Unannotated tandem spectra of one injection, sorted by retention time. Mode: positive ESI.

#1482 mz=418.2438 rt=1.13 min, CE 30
```text
119.0853 | 100;
120.0886 | 96;
121.0921 | 25;
122.0952 | 3;
135.0811 | 2;
133.0653 | 2
```

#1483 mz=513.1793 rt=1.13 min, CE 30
```text
513.1800 | 100;
124.9908 | 70;
453.1569 | 69;
100.1120 | 68;
471.1692 | 63;
259.0637 | 46;
185.0131 | 42;
89.0592 | 31;
277.0744 | 29;
429.9341 | 28;
107.0498 | 27;
59.0239 | 24;
211.9774 | 23
```

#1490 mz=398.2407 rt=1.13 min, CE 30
```text
119.0852 | 100;
398.2418 | 86;
120.0885 | 51;
88.1119 | 4;
381.2729 | 3;
94.1289 | 3;
102.0916 | 3;
360.0645 | 3;
345.9124 | 2
```

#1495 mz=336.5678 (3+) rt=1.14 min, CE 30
```text
171.1262 | 100;
123.0809 | 74;
259.0574 | 67;
258.5001 | 63
```

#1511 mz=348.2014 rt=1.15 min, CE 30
```text
128.3384 | 100;
170.6578 | 88;
67.5617 | 81
```

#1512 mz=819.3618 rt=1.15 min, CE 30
```text
113.0594 | 100;
114.0629 | 14;
173.0964 | 11;
437.1960 | 9;
184.0726 | 8;
357.2909 | 4
```

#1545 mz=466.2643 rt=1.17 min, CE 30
```text
116.0747 | 100;
53.1342 | 100;
102.9338 | 93;
394.9272 | 91
```

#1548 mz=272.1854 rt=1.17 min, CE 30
```text
272.1868 | 100;
58.0651 | 71;
255.1236 | 53;
184.1703 | 50;
111.0441 | 50;
62.0118 | 46;
154.1594 | 46;
136.1614 | 43
```

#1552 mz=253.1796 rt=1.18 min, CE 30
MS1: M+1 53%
```text
125.0960 | 100;
123.1178 | 98;
82.9555 | 98;
116.9780 | 94
```

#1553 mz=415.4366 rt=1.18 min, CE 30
```text
119.0854 | 100;
120.0887 | 5;
135.0801 | 3
```

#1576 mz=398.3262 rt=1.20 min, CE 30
```text
119.0853 | 100;
120.0886 | 64;
102.0909 | 4;
88.1117 | 3;
111.0440 | 3;
135.8473 | 2;
218.1979 | 2;
55.0657 | 2;
72.0997 | 2
```

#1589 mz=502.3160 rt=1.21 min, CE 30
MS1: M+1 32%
```text
88.1120 | 100
```

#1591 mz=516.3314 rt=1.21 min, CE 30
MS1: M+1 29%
```text
102.1275 | 100;
103.1308 | 2
```

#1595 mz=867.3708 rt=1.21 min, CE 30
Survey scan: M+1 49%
```text
453.1669 | 100;
437.1931 | 20;
184.0737 | 7;
454.1700 | 4;
453.2495 | 3
```

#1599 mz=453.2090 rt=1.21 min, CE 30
```text
283.1156 | 100;
250.0776 | 50;
381.1917 | 43
```

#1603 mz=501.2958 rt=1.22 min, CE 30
```text
88.1118 | 100;
87.0915 | 19
```

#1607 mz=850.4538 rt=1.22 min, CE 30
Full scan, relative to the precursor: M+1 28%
```text
437.1931 | 100;
119.0855 | 2
```

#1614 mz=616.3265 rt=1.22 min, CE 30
```text
202.1218 | 100;
151.1102 | 21;
610.0732 | 19;
236.2587 | 15;
112.1311 | 15;
580.0950 | 15;
128.8672 | 14
```

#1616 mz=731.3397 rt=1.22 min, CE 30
```text
437.1944 | 100;
184.0734 | 74;
386.3145 | 20;
119.8787 | 20;
239.0769 | 19
```

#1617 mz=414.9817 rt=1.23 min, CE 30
```text
119.0854 | 100;
135.0803 | 3
```

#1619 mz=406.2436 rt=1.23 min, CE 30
```text
306.1696 | 100;
149.0232 | 74;
88.1125 | 37;
373.9504 | 35;
258.2725 | 33;
56.9011 | 27;
176.0412 | 25;
304.7074 | 24
```

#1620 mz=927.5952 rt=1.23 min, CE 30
```text
927.6002 | 100;
513.1790 | 100;
184.0738 | 31;
453.1565 | 30;
184.1687 | 21;
216.1234 | 20;
123.1171 | 19;
471.1687 | 14;
298.2017 | 13;
587.2360 | 12;
131.9904 | 11;
319.9817 | 11
```

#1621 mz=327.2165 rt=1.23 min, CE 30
```text
99.1330 | 100;
327.2139 | 97;
63.0824 | 96;
102.1287 | 87
```

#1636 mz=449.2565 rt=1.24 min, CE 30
```text
113.0598 | 100;
114.0633 | 51;
133.0654 | 36;
53.9204 | 24;
78.9598 | 23;
304.9500 | 23
```

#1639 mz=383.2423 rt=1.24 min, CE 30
```text
299.5092 | 100;
77.3223 | 97;
99.4236 | 94;
76.7750 | 90;
277.1820 | 84;
72.3438 | 80
```

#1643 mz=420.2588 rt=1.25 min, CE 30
```text
237.1075 | 100;
96.8594 | 84;
82.9732 | 73
```

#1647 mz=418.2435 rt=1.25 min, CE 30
```text
119.0853 | 100;
120.0886 | 96;
121.0920 | 28;
122.0953 | 4;
135.0809 | 3
```

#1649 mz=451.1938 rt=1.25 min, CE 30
```text
451.1954 | 100;
102.0245 | 66;
258.9666 | 60;
342.9824 | 56
```

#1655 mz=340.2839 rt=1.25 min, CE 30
```text
68.9183 | 100;
328.6692 | 99;
53.0056 | 99;
101.0420 | 94
```

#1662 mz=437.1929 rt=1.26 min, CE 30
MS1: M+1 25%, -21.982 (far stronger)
```text
437.1931 | 100;
303.1207 | 1
```

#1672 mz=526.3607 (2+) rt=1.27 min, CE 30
```text
526.3606 | 100;
868.5511 | 47;
123.1166 | 19;
869.5560 | 18;
375.7652 | 15;
202.1073 | 12;
334.7267 | 11;
385.2695 | 10;
284.1854 | 9;
467.3491 | 8;
567.3623 | 8;
485.2849 | 7;
585.3747 | 6;
128.1067 | 6;
376.2688 | 5;
302.1938 | 5;
133.0861 | 4;
184.1693 | 4;
113.1076 | 4;
392.2816 | 4;
111.6473 | 3;
668.4515 | 3;
327.2021 | 3;
166.1598 | 3;
239.1193 | 3;
692.5107 | 3;
144.6010 | 2;
149.5580 | 2;
492.4478 | 2;
192.5281 | 2;
179.4427 | 2;
117.4635 | 2;
114.8998 | 2;
253.8650 | 2
```

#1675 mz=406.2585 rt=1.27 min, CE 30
```text
306.1682 | 100;
406.2597 | 97;
149.0230 | 46;
169.0857 | 22;
356.0125 | 19;
88.0427 | 19;
103.0352 | 18
```

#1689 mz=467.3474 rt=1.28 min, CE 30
```text
270.7339 | 100;
88.1121 | 98;
388.1451 | 82;
225.1126 | 74;
414.1934 | 70
```

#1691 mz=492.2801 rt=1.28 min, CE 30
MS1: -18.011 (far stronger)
```text
119.0855 | 100;
332.1934 | 88;
315.3463 | 85;
81.9029 | 84;
97.0646 | 80;
61.0936 | 79
```

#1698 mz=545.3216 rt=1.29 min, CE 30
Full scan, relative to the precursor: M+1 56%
```text
131.1177 | 100;
119.0858 | 6;
188.5143 | 3;
110.5235 | 3;
132.9442 | 3;
155.6311 | 3;
74.5282 | 3;
57.8639 | 2
```

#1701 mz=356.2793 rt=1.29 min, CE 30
```text
88.1119 | 100;
356.2796 | 92;
85.0281 | 77;
92.0638 | 69;
317.3922 | 61;
121.8401 | 57;
192.1822 | 55
```

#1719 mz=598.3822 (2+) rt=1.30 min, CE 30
```text
598.3812 | 100;
548.3375 | 26;
1012.6035 | 22;
184.1699 | 22;
1013.5969 | 16;
406.7532 | 14;
447.7848 | 12;
385.2677 | 11;
925.3032 | 11;
729.4075 | 10;
490.4750 | 9;
244.3917 | 9;
995.4792 | 9
```

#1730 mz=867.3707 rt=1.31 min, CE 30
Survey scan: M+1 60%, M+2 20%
```text
453.1710 | 100;
184.0739 | 82;
437.1960 | 30;
527.4356 | 25;
648.2461 | 23;
488.3828 | 22;
623.5886 | 21
```

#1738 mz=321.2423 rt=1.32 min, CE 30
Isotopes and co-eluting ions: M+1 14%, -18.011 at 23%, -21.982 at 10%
```text
123.1170 | 100;
321.2461 | 99;
135.1167 | 74;
50.9997 | 70
```

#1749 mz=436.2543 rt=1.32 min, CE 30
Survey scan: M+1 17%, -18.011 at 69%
```text
97.0648 | 100;
303.1201 | 64;
160.8474 | 52;
99.0438 | 51;
318.8373 | 45
```

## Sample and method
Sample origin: Caenorhabditis elegans
Acquired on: Thermo Orbitrap ID-X Tribrid
Study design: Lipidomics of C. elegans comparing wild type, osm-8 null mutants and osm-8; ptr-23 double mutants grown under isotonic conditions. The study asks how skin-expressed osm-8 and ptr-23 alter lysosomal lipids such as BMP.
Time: day 1 adult
Genotype: osm-8(dr170) mutant
Medium: NGM plates with OP50, 51 mM NaCl
Material: whole worms (day 1 adults)
Method: positive mode lipidomics, C18
Study: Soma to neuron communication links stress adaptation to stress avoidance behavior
